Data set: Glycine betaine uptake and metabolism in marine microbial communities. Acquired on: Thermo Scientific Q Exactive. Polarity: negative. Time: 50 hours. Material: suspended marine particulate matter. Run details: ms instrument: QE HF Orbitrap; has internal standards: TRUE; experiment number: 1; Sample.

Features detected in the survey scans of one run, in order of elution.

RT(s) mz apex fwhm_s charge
1257 130.0399 6.6e5 38 -
1257 245.9135 1.1e5 9 -
1257 255.1002 1.0e5 8 -
1258 120.0556 9.2e5 24 -
1258 116.0243 2.9e5 9 -
1258 94.0035 2.6e5 18 -
1258 120.0191 2.2e5 12 -
1258 210.0780 2.2e5 14 -
1258 133.0590 1.8e5 26 -
1258 151.0503 1.7e5 12 -
1258 156.0558 1.5e5 13 -
1258 154.0612 1.4e5 21 -
1258 119.0603 1.3e5 9 -
1260 118.0399 7.3e5 36 -
1260 183.0669 1.3e5 15 -
1260 108.0555 1.3e5 8 -
1261 72.9919 1.7e5 13 -
1261 339.9042 1.2e5 19 -
1261 185.0825 1.1e5 10 -
1261 142.0400 1.1e5 9 -
1262 107.0370 1.7e5 20 -
1262 160.0620 1.5e5 9 -
1262 135.9441 9.6e4 9 -
1263 82.0398 6.6e5 23 -
1263 286.8887 1.2e5 7 -
1263 85.0283 1.0e5 8 -
1267 210.0781 1.4e5 11 -
1270 65.9972 8.0e5 6 -
1270 110.0348 7.3e5 4 -
1270 124.0505 7.2e5 8 -
1270 108.0191 7.0e5 4 -
1270 121.0395 6.9e5 6 -
1270 123.0552 6.8e5 7 -
1270 149.0459 5.8e5 6 -
1270 138.0662 5.4e5 4 -
1270 93.0082 5.2e5 8 -
1270 90.0085 4.8e5 7 -
1270 76.0027 4.6e5 8 -
1270 173.0460 3.8e5 6 -
1270 202.0729 3.8e5 7 -
1270 140.0455 3.4e5 6 -
1270 123.0189 3.1e5 16 -
1270 138.0298 2.9e5 9 -
1270 120.0192 2.7e5 10 -
1270 191.0933 2.4e5 6 -
1270 94.0286 2.3e5 33 -
1270 205.0726 2.2e5 14 -
1270 135.0553 2.0e5 12 -
1270 184.0621 1.9e5 11 -
1270 60.9787 1.9e5 10 -
1270 110.0235 1.6e5 31 -
1271 61.0358 2.8e5 23 -
1271 214.9332 1.4e5 9 -
1271 134.9808 1.3e5 11 -
1271 157.0114 9.8e4 7 -
1272 89.0133 2.5e5 8 -
1272 61.9985 2.1e5 9 -
1272 174.0665 1.1e5 6 -
1273 265.9101 2.1e5 26 -
1274 61.0173 7.1e5 9 -
1274 213.0729 1.6e5 26 -
1274 80.9155 1.1e5 8 -
1274 256.9465 9.2e4 9 -
1275 141.0005 7.6e4 15 -
1276 121.0283 3.7e5 13 -
1276 96.9686 1.7e5 69 -
1276 346.8768 1.2e5 9 -
1277 179.0566 1.1e5 8 -
1277 200.0936 1.0e5 5 -
1278 161.0824 1.2e5 7 -
1279 100.9844 4.2e5 58 -
1279 140.9645 3.0e5 223 -
1279 272.9242 1.5e5 18 -
1279 114.9351 1.2e5 7 -
1280 256.9109 1.6e5 27 -
1280 188.0571 1.4e5 8 -
1280 73.0156 1.4e5 11 -
1281 156.9422 2.7e5 19 -
1281 123.9009 1.2e5 20 -
1282 94.9918 2.6e5 25 -
1284 253.9024 1.4e5 8 -
1285 120.0555 8.1e5 8 -
1285 150.0663 7.1e5 9 -
1285 133.0509 5.6e5 11 -
1285 175.0617 5.2e5 11 -
1285 107.0432 5.1e5 8 -
1285 189.0775 4.6e5 9 -
1285 162.0664 4.2e5 11 -
1285 187.0618 3.8e5 6 -
1285 138.0662 3.5e5 5 -
1285 193.0724 3.1e5 11 -
1285 216.0887 3.0e5 8 -
1285 144.0557 3.0e5 6 -
1285 198.0780 2.8e5 6 -
1285 134.0713 2.0e5 9 -
1285 183.0668 1.4e5 7 -
1285 164.0821 1.4e5 5 -
1286 118.0399 9.5e5 8 -
1286 121.0508 9.4e5 8 -
1286 157.0510 7.3e5 8 -
1286 130.0400 6.4e5 10 -
1286 160.0507 3.8e5 12 -
1286 172.0620 3.3e5 7 -
1286 190.0727 2.4e5 9 -
1286 108.0555 1.6e5 11 -
1286 228.0887 1.5e5 12 -
1286 185.0826 1.1e5 6 -
1286 239.1050 1.1e5 10 -
1286 133.9841 8.3e4 9 -
1287 60.9783 2.3e5 18 -
1288 191.0933 1.5e5 13 -
1288 157.0113 1.4e5 13 -
1289 94.9794 7.0e5 9 -
1290 61.1144 8.9e5 7 -
1290 60.8696 8.7e5 7 -
1292 151.0615 1.7e5 12 -
1292 180.0771 1.1e5 6 -
1292 200.0572 9.4e4 5 -
1292 93.0446 8.4e4 6 -
1293 135.9440 8.2e5 6 -
1293 152.0455 7.2e5 5 -
1293 110.0348 6.8e5 6 -
1293 121.0396 6.8e5 6 -
1293 84.0078 6.6e5 4 -
1293 124.0505 6.3e5 7 -
1293 117.0195 5.0e5 5 -
1293 161.0460 4.8e5 6 -
1293 89.0132 4.5e5 6 -
1293 149.0459 4.3e5 6 -
1293 140.0455 4.2e5 5 -
1293 139.0502 4.0e5 5 -
1293 133.0397 4.0e5 11 -
1293 166.0613 3.7e5 6 -
1293 98.0347 3.6e5 5 -
1293 132.0192 3.4e5 4 -
1293 179.0567 3.4e5 5 -
1293 191.0568 3.4e5 5 -
1293 155.0453 3.2e5 5 -
1293 127.0502 3.1e5 6 -
1293 173.0461 3.0e5 13 -
1293 101.0344 3.0e5 6 -
1293 151.0503 3.0e5 6 -
1293 137.9394 3.0e5 4 -
1293 178.0614 2.8e5 6 -
1293 137.0458 2.7e5 6 -
1293 194.0565 2.5e5 4 -
1293 205.0726 2.2e5 6 -
1293 158.0351 1.9e5 4 -
1293 221.0677 1.9e5 4 -
1293 217.0726 1.8e5 4 -
1293 218.0678 1.8e5 6 -
1293 190.0615 1.7e5 5 -
1293 219.0521 1.6e5 4 -
1293 124.0392 1.5e5 4 -
1293 163.0505 1.5e5 4 -
1293 158.0461 1.2e5 4 -
1293 206.0566 1.2e5 4 -
1293 215.0570 1.1e5 3 -
1293 235.0834 1.1e5 4 -
1293 188.0458 1.1e5 4 -
1293 207.0881 1.0e5 4 -
1293 219.0883 1.0e5 10 -
1293 153.0661 9.5e4 3 -
1294 109.9408 1.8e5 4 -
1294 171.0304 7.6e4 5 -
